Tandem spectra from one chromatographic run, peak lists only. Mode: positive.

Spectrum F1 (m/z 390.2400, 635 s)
223.2031 31
306.3287 999
307.2897 180
362.4192 49
372.3928 76

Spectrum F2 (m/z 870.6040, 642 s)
685.9004 999
758.6824 72
767.6475 36
772.9358 47
783.7019 61
785.5137 30
803.7632 122
852.7805 48
853.6559 36

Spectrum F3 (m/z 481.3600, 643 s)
392.4206 236
393.4497 999
394.4120 568
395.0403 51
463.5453 62

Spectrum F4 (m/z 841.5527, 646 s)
307.2737 80
448.1918 75
450.2921 999
453.4471 82
483.3921 84
497.4960 72
521.4460 117
586.8147 97
609.5883 77
615.4917 101
634.6628 145
653.7275 97
656.7155 578
674.6654 116
701.7120 89
702.7947 140
709.5232 119
710.5859 72
715.6530 80
721.6835 102
728.8259 130
729.8035 414
743.0162 97
752.6675 102
753.8511 143
779.7651 134
781.6492 146
783.2074 75
783.8998 137
785.5006 75
806.6534 135
809.7538 302
813.8663 80
823.4934 486
824.8226 667
833.0759 250

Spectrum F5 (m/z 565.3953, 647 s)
156.2014 110
392.4530 999
547.5954 658

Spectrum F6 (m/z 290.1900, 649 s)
149.1563 151
167.1622 98
168.1229 47
171.1127 124
176.0869 33
177.1898 32
204.2245 30
205.2314 44
207.1839 131
207.9292 35
234.2940 999
235.1089 43
255.2861 34
257.2910 44
271.3103 626
272.3242 752

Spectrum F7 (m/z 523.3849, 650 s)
132.1446 999
337.2843 38
392.4287 223
393.4229 95
394.4534 35
395.4261 46
410.4939 175
436.4558 48
447.5497 39
463.4598 108
465.3670 148
478.4690 55
479.3658 37
480.3286 32
487.5320 36
491.5019 77
493.5105 30
504.5116 34
505.4533 503
506.5161 79

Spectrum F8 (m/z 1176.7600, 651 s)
250.8407 217
261.9347 204
354.1964 313
493.4903 300
520.7815 511
553.8687 196
605.7642 719
611.5039 435
612.8787 331
615.6554 246
672.3896 224
692.5464 719
703.9119 198
791.4078 221
826.9618 463
855.1377 272
878.9852 198
892.8885 497
910.8472 469
920.9099 258
963.6631 216
983.3209 675
998.3680 205
1021.9020 751
1057.7314 279
1065.4111 238
1077.8901 225
1078.6210 434
1089.7806 891
1091.1646 919
1092.3704 570
1127.0995 452
1139.6606 999
1144.4061 495
1158.9265 529
1164.5061 487

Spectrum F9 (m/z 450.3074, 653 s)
339.3493 58
391.3276 48
392.4204 999
393.4099 889
432.7564 39
433.4272 114

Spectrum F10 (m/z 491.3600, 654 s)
100.1122 476
308.1970 265
374.2439 237
379.2692 72
392.2543 999

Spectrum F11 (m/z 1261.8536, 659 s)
278.2910 186
331.8484 263
435.2350 169
450.1779 241
554.8959 872
570.4424 164
581.0352 173
623.1911 604
643.2668 999
708.1870 458
759.0205 355
775.4796 195
873.8660 236
894.3661 194
923.2117 341
924.8439 219
937.8956 227
947.7257 346
949.6196 225
964.6958 185
967.8524 179
979.9960 398
992.2281 592
1005.6879 257
1066.0006 445
1118.3920 597
1151.7321 513
1158.0590 178
1166.2045 330
1175.1385 817
1201.6628 322
1202.8280 405
1218.4607 834
1232.6411 700
1244.2141 257
1256.4084 271

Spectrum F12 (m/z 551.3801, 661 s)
142.1191 51
160.1950 122
392.4123 999
393.0867 81
520.6497 34
533.5674 445

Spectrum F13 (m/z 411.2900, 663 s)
137.1434 34
149.1479 57
233.2611 66
239.2914 54
253.2747 42
255.2971 47
267.3203 37
281.3524 32
283.3196 33
289.3029 31
293.2638 45
295.3334 59
309.2934 94
311.3543 32
323.3804 36
337.3947 133
338.3794 39
351.3502 149
353.4045 101
354.4199 34
355.4006 69
366.4490 61
367.4084 69
369.2965 30
375.4062 154
376.3521 41
379.4675 89
392.4301 174
393.3704 999
394.3888 178
395.3445 33

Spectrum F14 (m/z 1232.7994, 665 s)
611.3161 180
638.6029 599
647.2740 194
674.4577 197
709.8638 224
731.0173 249
736.4490 242
738.7955 229
740.6964 236
783.5096 225
809.5365 185
923.2942 391
948.6732 718
950.2574 278
991.2026 248
993.2969 203
1014.5153 213
1032.4784 199
1062.5763 552
1074.8453 441
1084.0438 235
1099.0632 439
1101.1571 238
1111.7969 210
1147.6896 253
1154.6671 800
1184.2389 522
1188.4191 427
1190.0815 731
1198.0875 268
1200.8940 533
1203.0620 271
1206.7639 756
1214.8165 513
1216.4025 442
1217.8386 999

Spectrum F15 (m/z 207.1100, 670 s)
123.1368 614
124.0895 999
135.1045 50
137.1606 144
151.1353 546
151.8967 43
163.1902 48
179.1785 108
189.1845 563

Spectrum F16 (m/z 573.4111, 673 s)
182.1891 999
182.7959 112
392.4199 337
513.5638 36
515.5731 36
555.6183 85
556.5675 35

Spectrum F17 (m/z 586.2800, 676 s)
195.1186 999
196.0172 89
299.2644 265
300.3059 125
392.4257 333
474.5066 30
526.2908 76
541.4972 39
542.7941 36
567.6127 57
568.5887 117
569.5805 253

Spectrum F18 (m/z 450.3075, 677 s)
140.1429 71
199.0533 60
226.1991 67
259.9335 67
308.1960 783
321.8697 48
368.1997 60
374.2443 359
392.2545 999
393.2552 95
405.2942 80
450.3107 113

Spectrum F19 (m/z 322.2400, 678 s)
121.1509 34
137.1594 80
149.1236 32
164.1789 51
176.1593 68
205.1105 61
206.2426 37
220.2548 76
221.2222 105
236.2262 58
238.2910 43
240.9417 35
248.2860 46
265.2761 112
277.3391 45
287.3360 53
303.3204 165
304.3093 999

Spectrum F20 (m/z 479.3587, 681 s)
213.1454 126
308.1960 367
325.2709 173
350.2407 72
367.2689 999
374.2444 201
392.2536 649

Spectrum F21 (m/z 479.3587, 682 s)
367.3847 298
392.3516 999
393.1944 35
461.5270 30

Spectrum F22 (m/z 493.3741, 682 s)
380.4679 79
392.3977 999
393.4276 169
394.4316 95
417.3415 72
430.5003 32
433.3300 48
435.4659 70
448.4888 183
474.8015 63
475.5596 155
476.3814 248

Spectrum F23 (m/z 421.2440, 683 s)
140.1433 85
281.2444 151
282.2476 31
308.2553 56
376.2594 999

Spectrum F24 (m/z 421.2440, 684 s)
319.3658 999
337.3736 164
376.4584 664
403.4749 75
404.4657 42

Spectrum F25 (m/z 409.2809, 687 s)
149.1656 38
259.2895 43
287.2059 95
296.3096 63
297.3240 54
306.3223 37
308.3787 35
310.3722 124
311.3426 382
321.3844 31
336.3792 364
345.3224 33
349.3705 101
353.2485 144
359.4450 32
363.3170 248
365.3702 60
373.4599 96
390.4070 104
391.4455 999
392.3732 190
393.0779 40

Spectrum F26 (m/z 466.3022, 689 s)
319.2704 289
320.2601 201
337.2976 50
338.3102 32
421.3210 999
422.3168 925
422.9240 43

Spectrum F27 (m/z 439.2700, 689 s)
96.0808 66
133.9971 34
140.1436 39
149.0597 99
165.9326 31
169.1336 70
264.0430 34
297.1266 38
309.2000 130
310.2013 205
327.0797 47
339.2364 43
354.7748 46
375.2463 59
376.2498 296
381.2879 31
383.1396 88
383.9820 33
393.2585 145
394.2596 999
403.7442 33

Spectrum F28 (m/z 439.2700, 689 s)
379.4187 38
383.4151 51
393.3672 158
394.4367 692
422.4076 999
423.0832 48

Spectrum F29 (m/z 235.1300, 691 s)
113.0828 296
135.1069 999
165.1928 70
167.0994 141
175.1939 243
179.1853 44
189.2113 54
193.0521 32
207.1989 41
217.2100 449

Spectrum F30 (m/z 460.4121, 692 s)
140.1650 347
209.2224 50
235.2458 40
321.3928 999
347.4285 252
397.4352 83
402.4245 165
403.3451 165
404.3444 261
415.4167 75
425.4418 33
441.5240 30
442.4763 199
443.4598 101

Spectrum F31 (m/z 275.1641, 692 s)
105.0698 367
107.0855 201
109.1012 107
111.0440 65
123.0803 137
125.0960 103
133.0760 131
135.0804 132
149.0595 219
149.0961 35
153.0909 539
159.0802 41
161.0959 30
169.0315 260
173.0957 75
175.1115 43
177.0908 30
187.1112 80
189.0905 51
189.1274 29
191.1063 48
201.0905 37
201.1269 92
205.0857 131
205.1217 30
215.1058 41
215.1427 164
219.1008 116
229.1583 953
233.1167 41
233.1535 35
247.1690 104
257.1532 740
257.1899 57
275.1618 999

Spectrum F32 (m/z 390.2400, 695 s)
223.2850 38
306.2903 999
307.2530 217
362.3696 62
372.3785 111

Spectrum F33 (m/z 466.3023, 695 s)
184.0729 49
235.1187 161
236.1264 63
253.1291 34
291.1939 999
319.1761 262
320.1837 87
337.1866 678
375.2511 468
421.2443 56

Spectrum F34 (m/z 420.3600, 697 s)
169.1682 39
247.2881 34
281.3520 999
303.3445 63
304.3560 54
308.3664 286
333.4074 82
357.3804 82
362.2768 73
364.3087 153
365.0257 36
375.4074 94
377.4024 37
385.4458 44
388.4264 126
402.4648 692
403.4218 130
405.4818 33

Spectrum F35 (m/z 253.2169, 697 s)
125.1671 37
138.1710 85
154.1964 47
193.2473 47
197.2353 89
221.2202 267
235.2704 999
236.2281 160

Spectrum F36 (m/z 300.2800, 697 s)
140.1434 371
263.7328 157
291.7650 11
300.2775 999

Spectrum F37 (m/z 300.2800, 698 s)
140.1573 999
141.0167 77
244.1216 103
263.8610 741
283.3485 59
291.8930 242

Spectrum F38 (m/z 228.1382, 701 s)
149.8056 31
165.2151 48
166.2168 100
168.2003 107
169.1729 47
170.2218 99
172.2042 49
175.1744 174
181.2072 62
181.9783 82
184.1692 357
191.0005 62
193.2441 416
210.2280 999
211.1864 731
223.0849 32

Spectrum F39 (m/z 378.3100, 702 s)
333.3960 999
334.2701 35
360.4226 153

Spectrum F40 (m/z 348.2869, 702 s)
115.1318 33
122.9818 54
138.1322 55
140.1316 373
149.1127 103
222.2753 51
226.2458 38
229.2894 31
233.2573 135
234.2831 74
235.2621 177
250.2081 70
251.3068 61
257.3233 61
264.3257 52
271.3381 32
275.2985 57
285.1909 115
286.2736 46
289.3177 210
303.3594 188
306.3681 41
313.3588 144
316.3823 50
320.3642 46
329.3767 92
330.3549 999

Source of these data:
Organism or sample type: Homo sapiens
Instrument: LTQ Orbitrap Velos
Treatment: mock infection
Time: 12 h
Method: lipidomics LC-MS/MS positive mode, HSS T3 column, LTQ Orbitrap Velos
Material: primary human airway epithelial cells
Study: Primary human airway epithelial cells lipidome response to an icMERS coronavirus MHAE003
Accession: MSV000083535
